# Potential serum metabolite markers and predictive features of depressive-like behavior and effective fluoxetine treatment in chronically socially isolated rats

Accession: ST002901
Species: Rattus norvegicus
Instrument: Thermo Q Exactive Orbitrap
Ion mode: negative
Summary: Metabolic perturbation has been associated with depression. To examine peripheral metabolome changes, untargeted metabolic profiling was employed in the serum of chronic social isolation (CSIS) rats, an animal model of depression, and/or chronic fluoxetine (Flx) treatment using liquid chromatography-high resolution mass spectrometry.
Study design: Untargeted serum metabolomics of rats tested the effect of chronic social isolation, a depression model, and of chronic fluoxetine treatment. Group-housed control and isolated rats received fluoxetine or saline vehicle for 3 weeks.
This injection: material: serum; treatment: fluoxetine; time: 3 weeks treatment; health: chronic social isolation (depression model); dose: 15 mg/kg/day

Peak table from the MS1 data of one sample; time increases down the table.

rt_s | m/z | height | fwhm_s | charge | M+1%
199 | 112.9730 | 8.5e4 | 19 | - | -
199 | 89.0377 | 3.5e4 | 36 | - | -
208 | 164.0364 | 5.8e5 | 13 | - | -
208 | 323.0595 | 5.7e5 | 13 | - | -
208 | 229.0391 | 4.8e5 | 10 | - | -
208 | 200.0574 | 3.0e5 | 13 | - | -
208 | 116.9298 | 2.8e5 | 10 | - | -
208 | 403.1970 | 2.7e5 | 16 | - | -
208 | 119.0514 | 2.2e5 | 26 | - | -
208 | 510.2520 | 2.2e5 | 13 | - | -
208 | 512.2678 | 2.1e5 | 10 | - | -
208 | 174.0780 | 2.0e5 | 19 | - | -
208 | 164.0518 | 2.0e5 | 16 | - | -
208 | 108.0229 | 1.9e5 | 16 | - | -
208 | 89.0202 | 1.7e5 | 22 | - | -
208 | 89.0350 | 1.4e5 | 19 | - | -
208 | 293.1767 | 1.3e5 | 19 | - | -
208 | 202.0727 | 9.9e4 | 16 | - | -
208 | 93.0327 | 8.8e4 | 16 | - | -
208 | 165.0204 | 8.5e4 | 16 | - | -
208 | 885.5509 | 8.3e4 | 22 | - | -
208 | 339.1995 | 8.2e4 | 32 | - | -
208 | 198.0235 | 5.7e4 | 22 | - | -
211 | 181.0516 | 6.1e5 | 10 | - | -
211 | 75.0090 | 6.0e5 | 16 | - | -
211 | 128.9343 | 5.9e5 | 19 | - | -
211 | 284.9684 | 5.9e5 | 16 | - | -
211 | 145.0517 | 5.5e5 | 13 | - | -
211 | 217.0667 | 4.8e5 | 19 | - | -
211 | 165.0236 | 4.6e5 | 16 | - | -
211 | 71.0139 | 4.5e5 | 13 | - | -
211 | 92.0352 | 4.4e5 | 22 | - | -
211 | 101.0255 | 4.0e5 | 13 | - | -
211 | 205.0360 | 3.9e5 | 16 | - | -
211 | 133.0155 | 3.4e5 | 16 | - | -
211 | 499.2921 | 3.3e5 | 13 | - | -
211 | 131.0361 | 3.2e5 | 13 | - | -
211 | 243.0985 | 3.2e5 | 10 | - | -
211 | 134.0504 | 3.0e5 | 16 | - | -
211 | 216.9461 | 2.8e5 | 22 | - | -
211 | 201.0233 | 2.6e5 | 13 | - | -
211 | 149.0465 | 2.6e5 | 13 | - | -
211 | 113.0258 | 2.5e5 | 19 | - | -
211 | 265.1475 | 2.4e5 | 16 | - | -
211 | 345.1549 | 2.2e5 | 16 | - | -
211 | 178.0516 | 2.1e5 | 13 | - | -
211 | 308.0777 | 2.1e5 | 19 | - | -
211 | 179.0358 | 2.0e5 | 19 | - | -
211 | 138.0572 | 1.9e5 | 16 | - | -
211 | 177.0776 | 1.9e5 | 16 | - | -
211 | 203.0570 | 1.9e5 | 19 | - | -
211 | 376.1795 | 1.8e5 | 13 | - | -
211 | 142.0520 | 1.8e5 | 10 | - | -
211 | 191.0570 | 1.8e5 | 13 | - | -
211 | 311.1685 | 1.7e5 | 16 | - | -
211 | 255.9924 | 1.7e5 | 16 | - | -
211 | 163.0623 | 1.6e5 | 16 | - | -
211 | 325.1844 | 1.6e5 | 16 | - | -
211 | 166.0519 | 1.6e5 | 16 | - | -
211 | 159.0308 | 1.5e5 | 16 | - | -
211 | 205.0723 | 1.5e5 | 19 | - | -
211 | 66.0097 | 1.4e5 | 75 | - | -
211 | 688.9373 | 1.4e5 | 16 | - | -
211 | 120.9025 | 1.4e5 | 22 | - | -
211 | 144.9245 | 1.3e5 | 19 | - | -
211 | 217.0717 | 1.3e5 | 19 | - | -
211 | 159.0673 | 1.3e5 | 19 | - | -
211 | 886.5535 | 1.2e5 | 22 | - | -
211 | 162.9834 | 1.2e5 | 16 | - | -
211 | 173.0462 | 1.1e5 | 10 | - | -
211 | 231.9318 | 1.1e5 | 22 | - | -
211 | 287.1247 | 1.1e5 | 22 | - | -
211 | 175.0620 | 1.1e5 | 22 | - | -
211 | 105.0205 | 9.0e4 | 19 | - | -
211 | 143.0361 | 9.0e4 | 19 | - | -
211 | 151.0411 | 8.7e4 | 19 | - | -
211 | 209.0678 | 8.6e4 | 22 | - | -
211 | 177.0413 | 8.1e4 | 19 | - | -
211 | 135.0308 | 7.9e4 | 16 | - | -
211 | 62.9852 | 7.9e4 | 22 | - | -
211 | 158.0832 | 7.7e4 | 19 | - | -
211 | 69.0094 | 7.2e4 | 26 | - | -
211 | 153.0202 | 7.2e4 | 16 | - | -
211 | 387.1662 | 7.1e4 | 19 | - | -
211 | 140.0365 | 5.9e4 | 26 | - | -
214 | 79.9565 | 5.6e5 | 13 | - | -
214 | 86.0001 | 5.0e5 | 19 | - | -
214 | 91.0044 | 4.8e5 | 26 | - | -
214 | 100.0049 | 4.3e5 | 13 | - | -
214 | 162.0570 | 3.7e5 | 13 | - | -
214 | 267.0721 | 3.6e5 | 13 | - | -
214 | 199.0735 | 3.5e5 | 13 | - | -
214 | 99.0097 | 3.3e5 | 13 | - | -
214 | 171.9838 | 3.1e5 | 13 | - | -
214 | 130.0522 | 2.1e5 | 16 | - | -
214 | 203.0025 | 2.0e5 | 22 | - | -
214 | 130.9312 | 1.6e5 | 16 | - | -
214 | 157.0153 | 1.5e5 | 16 | - | -
214 | 83.0254 | 1.4e5 | 26 | - | -
214 | 79.9576 | 1.3e5 | 10 | - | -
214 | 96.0100 | 1.2e5 | 45 | - | -
214 | 138.0208 | 9.3e4 | 26 | - | -
214 | 174.0416 | 8.8e4 | 19 | - | -
218 | 134.8959 | 3.6e5 | 26 | - | -
218 | 218.9967 | 3.5e5 | 16 | - | -
218 | 135.9722 | 1.2e5 | 22 | - | -
218 | 136.8929 | 7.4e4 | 26 | - | -
218 | 166.0156 | 5.2e4 | 29 | - | -
218 | 101.9348 | 4.8e4 | 32 | - | -
221 | 287.0579 | 2.0e5 | 13 | - | -
224 | 160.9924 | 1.9e5 | 16 | - | -
224 | 132.8690 | 1.6e5 | 23 | - | -
224 | 317.0686 | 7.5e4 | 16 | - | -
224 | 144.0466 | 2.4e4 | 26 | - | -
227 | 185.0229 | 4.6e5 | 13 | - | -
227 | 239.0774 | 2.8e5 | 13 | - | -
227 | 187.0200 | 1.5e5 | 13 | - | -
227 | 71.0139 | 1.5e5 | 23 | - | -
227 | 301.9585 | 1.2e5 | 13 | - | -
227 | 269.0876 | 1.1e5 | 13 | - | -
227 | 181.0184 | 1.0e5 | 23 | - | -
227 | 197.8086 | 7.6e4 | 13 | - | -
227 | 266.0879 | 7.3e4 | 10 | - | -
227 | 98.0257 | 6.8e4 | 13 | - | -
227 | 195.8114 | 6.1e4 | 13 | - | -
227 | 237.0620 | 5.0e4 | 13 | - | -
227 | 199.8057 | 4.8e4 | 52 | - | -
227 | 308.1172 | 4.6e4 | 26 | - | -
227 | 259.1295 | 3.9e4 | 13 | - | -
227 | 113.0006 | 2.1e4 | 20 | - | -
231 | 89.0225 | 4.7e5 | 10 | - | -
231 | 146.0293 | 3.0e5 | 16 | - | -
231 | 92.0352 | 2.7e5 | 62 | - | -
231 | 230.0130 | 2.4e5 | 26 | 1 | 9
231 | 149.0465 | 2.0e5 | 20 | - | -
231 | 116.0367 | 1.8e5 | 16 | - | -
231 | 257.0779 | 1.1e5 | 13 | - | -
231 | 144.0677 | 1.0e5 | 16 | - | -
231 | 74.0249 | 8.7e4 | 16 | - | -
231 | 136.8643 | 6.7e4 | 23 | - | -
231 | 89.0152 | 6.6e4 | 26 | - | -
231 | 89.0346 | 6.6e4 | 36 | - | -
231 | 196.0458 | 4.1e4 | 29 | - | -
231 | 190.0186 | 3.9e4 | 13 | - | -
231 | 170.0468 | 3.7e4 | 16 | - | -
231 | 196.0550 | 3.6e4 | 16 | - | -
231 | 289.1404 | 3.4e4 | 13 | - | -
231 | 275.1135 | 3.1e4 | 29 | - | -
231 | 104.0365 | 3.1e4 | 13 | - | -
231 | 314.1092 | 2.8e4 | 13 | - | -
231 | 307.1396 | 2.4e4 | 13 | - | -
231 | 380.1749 | 2.0e4 | 20 | - | -
231 | 233.1548 | 1.8e4 | 20 | - | -
231 | 94.0054 | 1.5e4 | 52 | - | -
231 | 185.1190 | 1.3e4 | 39 | - | -
231 | 140.0112 | 9.4e3 | 16 | - | -
234 | 209.0420 | 5.5e5 | 16 | 1 | 7
234 | 203.9976 | 3.4e5 | 20 | 1 | 6
234 | 212.0417 | 3.0e5 | 16 | 1 | 7
234 | 88.0410 | 2.5e5 | 10 | - | -
234 | 244.0634 | 2.0e5 | 16 | - | -
234 | 155.8752 | 1.3e5 | 20 | - | -
234 | 124.9853 | 1.1e5 | 16 | - | -
234 | 89.0477 | 1.1e5 | 39 | - | -
234 | 274.0738 | 9.2e4 | 20 | - | -
234 | 157.8732 | 6.3e4 | 20 | - | -
234 | 214.8806 | 6.0e4 | 16 | - | -
234 | 320.0733 | 5.5e4 | 16 | - | -
234 | 251.0521 | 4.8e4 | 13 | - | -
234 | 243.0670 | 4.5e4 | 13 | - | -
234 | 197.0461 | 3.6e4 | 13 | - | -
234 | 163.9092 | 3.5e4 | 13 | - | -
234 | 122.8955 | 2.9e4 | 13 | - | -
234 | 134.0008 | 2.8e4 | 16 | - | -
234 | 357.0825 | 2.4e4 | 13 | - | -
234 | 304.0845 | 2.4e4 | 13 | - | -
234 | 273.0775 | 2.4e4 | 13 | - | -
234 | 121.0056 | 2.1e4 | 29 | - | -
234 | 161.8856 | 2.1e4 | 16 | - | -
234 | 118.0172 | 1.9e4 | 13 | - | -
234 | 161.0272 | 1.6e4 | 39 | - | -
234 | 281.0876 | 1.5e4 | 42 | - | -
234 | 188.0503 | 1.5e4 | 23 | - | -
234 | 307.1047 | 1.4e4 | 29 | - | -
237 | 216.0565 | 5.5e5 | 32 | - | -
237 | 91.0043 | 3.7e5 | 20 | - | -
237 | 277.0734 | 3.6e5 | 19 | 1 | 10
237 | 246.0667 | 3.0e5 | 23 | 1 | 10
237 | 245.0475 | 1.6e5 | 29 | - | -
237 | 202.0727 | 1.6e5 | 13 | - | -
237 | 115.0221 | 1.1e5 | 26 | - | -
237 | 248.0774 | 1.0e5 | 13 | - | -
237 | 204.0882 | 1.0e5 | 13 | - | -
237 | 85.0300 | 9.0e4 | 16 | - | -
237 | 276.0772 | 7.9e4 | 19 | - | -
237 | 307.0841 | 6.9e4 | 16 | - | -
237 | 201.0582 | 5.7e4 | 19 | - | -
237 | 248.9217 | 5.6e4 | 29 | - | -
237 | 210.0261 | 5.4e4 | 10 | - | -
237 | 159.8878 | 5.0e4 | 13 | - | -
237 | 231.0683 | 4.8e4 | 26 | - | -
237 | 233.0127 | 4.5e4 | 26 | - | -
237 | 125.9301 | 4.1e4 | 135 | - | -
237 | 173.0270 | 4.1e4 | 16 | - | -
237 | 162.9409 | 3.9e4 | 23 | - | -
237 | 244.0513 | 3.8e4 | 13 | - | -
237 | 637.3956 | 3.1e4 | 23 | - | -
237 | 132.0315 | 3.0e4 | 13 | - | -
237 | 267.0467 | 2.9e4 | 16 | - | -
237 | 114.0257 | 2.7e4 | 36 | - | -
237 | 112.0417 | 2.6e4 | 16 | - | -
237 | 223.0091 | 2.5e4 | 13 | - | -
237 | 298.0777 | 2.0e4 | 23 | - | -
237 | 165.9069 | 2.0e4 | 13 | - | -
237 | 223.0575 | 1.8e4 | 29 | - | -
237 | 159.8704 | 1.8e4 | 29 | - | -
237 | 118.0061 | 1.7e4 | 115 | - | -
237 | 260.0233 | 1.6e4 | 39 | - | -
237 | 309.1738 | 1.2e4 | 42 | - | -
237 | 144.0314 | 1.2e4 | 32 | - | -
237 | 466.1926 | 1.2e4 | 13 | - | -
240 | 239.9975 | 2.8e5 | 26 | 1 | 10
240 | 347.0844 | 2.5e5 | 13 | - | -
240 | 286.1406 | 1.9e5 | 16 | 1 | 13
240 | 233.0840 | 1.7e5 | 10 | - | -
240 | 321.1012 | 9.0e4 | 10 | - | -
240 | 295.0822 | 7.2e4 | 16 | - | -
240 | 275.0579 | 6.2e4 | 26 | - | -
240 | 358.0779 | 6.2e4 | 13 | - | -
240 | 160.0414 | 5.4e4 | 29 | - | -
240 | 408.1509 | 5.0e4 | 26 | - | -
240 | 305.0684 | 4.7e4 | 16 | - | -
240 | 137.0367 | 4.5e4 | 13 | - | -
240 | 312.0572 | 4.4e4 | 13 | - | -
240 | 349.1363 | 4.2e4 | 16 | - | -
240 | 261.0785 | 3.9e4 | 52 | - | -
240 | 372.1778 | 3.2e4 | 16 | - | -
240 | 221.0783 | 3.2e4 | 13 | - | -
240 | 297.0614 | 2.7e4 | 26 | - | -
240 | 253.0193 | 2.5e4 | 10 | - | -
240 | 254.0389 | 2.2e4 | 26 | - | -
240 | 251.0036 | 2.1e4 | 13 | - | -
240 | 211.0289 | 1.7e4 | 26 | - | -
240 | 158.0470 | 1.4e4 | 29 | - | -
240 | 180.0128 | 1.3e4 | 19 | - | -
240 | 116.9222 | 1.3e4 | 33 | - | -
244 | 583.2670 | 8.8e4 | 33 | 1 | 31
244 | 62.0008 | 6.4e4 | 23 | - | -
244 | 225.0443 | 3.8e4 | 19 | - | -
244 | 61.9930 | 3.5e4 | 16 | - | -
244 | 239.0521 | 2.9e4 | 23 | - | -
244 | 92.9755 | 1.6e4 | 85 | - | -
244 | 145.9247 | 1.5e4 | 16 | - | -
247 | 161.9147 | 7.5e4 | 23 | - | -
247 | 242.0343 | 5.7e4 | 16 | - | -
247 | 250.0756 | 4.3e4 | 26 | - | -
247 | 514.2834 | 1.3e4 | 13 | - | -
247 | 858.5231 | 1.1e4 | 19 | - | -
247 | 116.0730 | 1.1e4 | 29 | - | -
250 | 346.0779 | 5.4e5 | 13 | - | -
250 | 241.8992 | 3.6e5 | 23 | - | -
250 | 220.0467 | 3.4e5 | 20 | 1 | 7
250 | 91.0043 | 3.4e5 | 13 | - | -
250 | 62.9853 | 1.9e5 | 23 | - | -
250 | 157.0152 | 1.2e5 | 19 | - | -
250 | 89.0022 | 7.6e4 | 19 | - | -
250 | 61.9750 | 7.0e4 | 16 | - | -
250 | 260.0023 | 5.4e4 | 16 | - | -
250 | 245.8947 | 4.1e4 | 19 | - | -
250 | 176.0032 | 3.0e4 | 19 | - | -
250 | 61.9936 | 2.2e4 | 19 | - | -
250 | 318.0635 | 2.0e4 | 26 | - | -
250 | 226.0574 | 1.9e4 | 29 | - | -
250 | 333.0636 | 1.7e4 | 23 | - | -
250 | 232.0081 | 1.5e4 | 33 | - | -
253 | 283.0822 | 5.7e5 | 20 | 1 | 15
253 | 61.9898 | 3.0e5 | 10 | - | -
253 | 61.9901 | 2.8e5 | 10 | - | -
253 | 241.9768 | 1.4e5 | 13 | - | -
253 | 148.0345 | 1.4e5 | 42 | 1 | 16
253 | 255.0182 | 1.2e5 | 13 | - | -
253 | 306.1016 | 1.1e5 | 36 | - | -
253 | 314.0817 | 7.7e4 | 10 | - | -
253 | 435.0753 | 5.4e4 | 13 | - | -
253 | 89.0352 | 4.7e4 | 26 | - | -
253 | 181.9961 | 4.2e4 | 16 | - | -
253 | 333.0287 | 3.6e4 | 16 | - | -
253 | 375.0872 | 3.4e4 | 10 | - | -
253 | 222.9922 | 3.1e4 | 16 | - | -
253 | 186.9065 | 2.7e4 | 13 | - | -
253 | 693.3462 | 2.2e4 | 19 | - | -
253 | 303.0528 | 2.0e4 | 36 | - | -
253 | 172.0626 | 2.0e4 | 16 | - | -
253 | 154.0158 | 1.8e4 | 20 | - | -
253 | 323.0597 | 1.8e4 | 20 | - | -
253 | 215.0679 | 1.6e4 | 20 | - | -
253 | 195.0340 | 1.5e4 | 46 | - | -
253 | 468.2080 | 1.4e4 | 19 | - | -
253 | 622.2726 | 1.3e4 | 16 | - | -
253 | 112.0178 | 1.1e4 | 39 | - | -
257 | 179.0359 | 2.5e5 | 20 | 1 | 11
257 | 135.0465 | 2.2e5 | 16 | - | -
257 | 758.2888 | 9.6e4 | 16 | 1 | 47
257 | 173.9874 | 8.9e4 | 16 | - | -
257 | 498.2516 | 5.4e4 | 20 | - | -
257 | 609.3645 | 4.9e4 | 20 | 1 | 29
257 | 194.9976 | 3.7e4 | 10 | - | -
257 | 118.0173 | 1.3e4 | 23 | - | -
257 | 301.1405 | 1.1e4 | 16 | - | -
257 | 232.0828 | 1.0e4 | 23 | - | -
257 | 598.2149 | 1.0e4 | 26 | - | -
260 | 103.0412 | 4.8e5 | 23 | - | -
260 | 512.2684 | 2.1e5 | 16 | 1 | 34
260 | 185.0230 | 9.9e4 | 16 | - | -
260 | 151.0081 | 4.2e4 | 20 | - | -
260 | 187.0200 | 3.7e4 | 13 | - | -
260 | 674.3214 | 2.5e4 | 26 | - | -
260 | 124.5755 | 2.5e4 | 20 | - | -
260 | 398.1011 | 1.6e4 | 20 | - | -
260 | 696.3037 | 1.5e4 | 23 | - | -
260 | 253.0929 | 1.4e4 | 20 | - | -
263 | 145.0783 | 1.4e5 | 20 | - | -
263 | 142.0521 | 5.5e4 | 23 | - | -
263 | 303.0720 | 5.4e4 | 26 | - | -
263 | 251.0861 | 5.2e4 | 13 | - | -
263 | 245.1142 | 4.0e4 | 13 | - | -
263 | 218.9972 | 3.9e4 | 20 | - | -
263 | 317.0697 | 3.5e4 | 16 | - | -
263 | 119.0399 | 2.1e4 | 26 | - | -
263 | 391.2255 | 1.2e4 | 13 | - | -
266 | 129.0571 | 4.0e5 | 75 | - | -
266 | 390.0678 | 2.1e5 | 16 | 1 | 15
266 | 155.0031 | 1.1e5 | 16 | - | -
266 | 335.1348 | 9.1e4 | 16 | - | -
266 | 503.1041 | 8.1e4 | 16 | - | -
266 | 297.1192 | 7.6e4 | 13 | - | -
266 | 273.0423 | 7.4e4 | 23 | - | -
266 | 231.0988 | 7.2e4 | 20 | - | -
266 | 195.8115 | 5.7e4 | 20 | - | -
266 | 166.0519 | 5.2e4 | 30 | - | -
266 | 377.1455 | 5.2e4 | 13 | - | -
266 | 140.0114 | 4.1e4 | 16 | - | -
266 | 405.2130 | 3.4e4 | 30 | - | -
266 | 304.0858 | 3.3e4 | 20 | - | -
266 | 175.0184 | 2.6e4 | 16 | - | -
266 | 272.0460 | 2.3e4 | 16 | - | -
266 | 121.0405 | 1.9e4 | 49 | - | -
266 | 82.0303 | 1.6e4 | 13 | - | -
266 | 150.0363 | 1.6e4 | 13 | - | -
270 | 711.3001 | 4.4e5 | 16 | 1 | 39
270 | 227.9977 | 3.3e5 | 16 | - | -
270 | 176.0573 | 1.2e5 | 20 | - | -
270 | 151.0410 | 9.8e4 | 20 | - | -
270 | 233.0477 | 8.3e4 | 43 | - | -
270 | 351.0568 | 7.9e4 | 69 | - | -
270 | 363.0493 | 7.8e4 | 20 | - | -
270 | 89.0473 | 7.6e4 | 30 | - | -
270 | 303.0180 | 6.8e4 | 23 | - | -
270 | 225.9857 | 6.4e4 | 16 | - | -
270 | 246.0076 | 5.0e4 | 16 | - | -
270 | 199.0386 | 3.3e4 | 46 | - | -
270 | 444.1083 | 3.1e4 | 13 | - | -
270 | 578.2467 | 2.9e4 | 16 | - | -
270 | 447.1145 | 2.3e4 | 13 | - | -
270 | 725.2786 | 2.1e4 | 13 | - | -
270 | 458.1234 | 2.0e4 | 13 | - | -
276 | 211.9864 | 1.2e5 | 20 | - | -
276 | 267.0722 | 5.8e4 | 13 | - | -
276 | 548.1442 | 5.3e4 | 16 | - | -
276 | 211.9186 | 5.3e4 | 16 | - | -
276 | 79.9547 | 5.2e4 | 13 | - | -
276 | 409.0234 | 4.2e4 | 23 | - | -
276 | 470.0692 | 3.5e4 | 23 | - | -
276 | 407.0291 | 3.3e4 | 13 | - | -
276 | 175.0333 | 2.7e4 | 56 | - | -
276 | 389.0659 | 2.5e4 | 16 | - | -
276 | 360.0391 | 2.2e4 | 23 | - | -
276 | 164.8370 | 2.2e4 | 30 | - | -
276 | 398.9364 | 2.1e4 | 23 | - | -
276 | 433.0560 | 1.9e4 | 20 | - | -
280 | 212.0136 | 4.8e5 | 20 | - | -
280 | 212.0114 | 3.7e5 | 17 | - | -
280 | 79.9566 | 2.6e5 | 16 | - | -
280 | 211.9894 | 1.9e5 | 23 | - | -
280 | 202.0413 | 1.1e5 | 46 | - | -
280 | 80.9655 | 9.4e4 | 13 | - | -
280 | 160.8430 | 9.1e4 | 20 | - | -
280 | 212.0847 | 8.3e4 | 23 | - | -
280 | 136.8928 | 7.0e4 | 49 | - | -
280 | 327.0447 | 5.8e4 | 23 | - | -
280 | 205.0721 | 4.2e4 | 20 | - | -
280 | 80.9645 | 3.7e4 | 23 | - | -
280 | 718.5207 | 3.4e4 | 23 | - | -
280 | 310.1157 | 2.7e4 | 20 | - | -
280 | 661.1094 | 2.6e4 | 17 | - | -
280 | 581.3327 | 2.3e4 | 26 | - | -
280 | 131.0387 | 1.8e4 | 23 | - | -
280 | 137.8929 | 1.3e4 | 20 | - | -
283 | 655.0484 | 5.1e5 | 17 | 1 | 31
283 | 442.0382 | 4.6e5 | 20 | 1 | 19
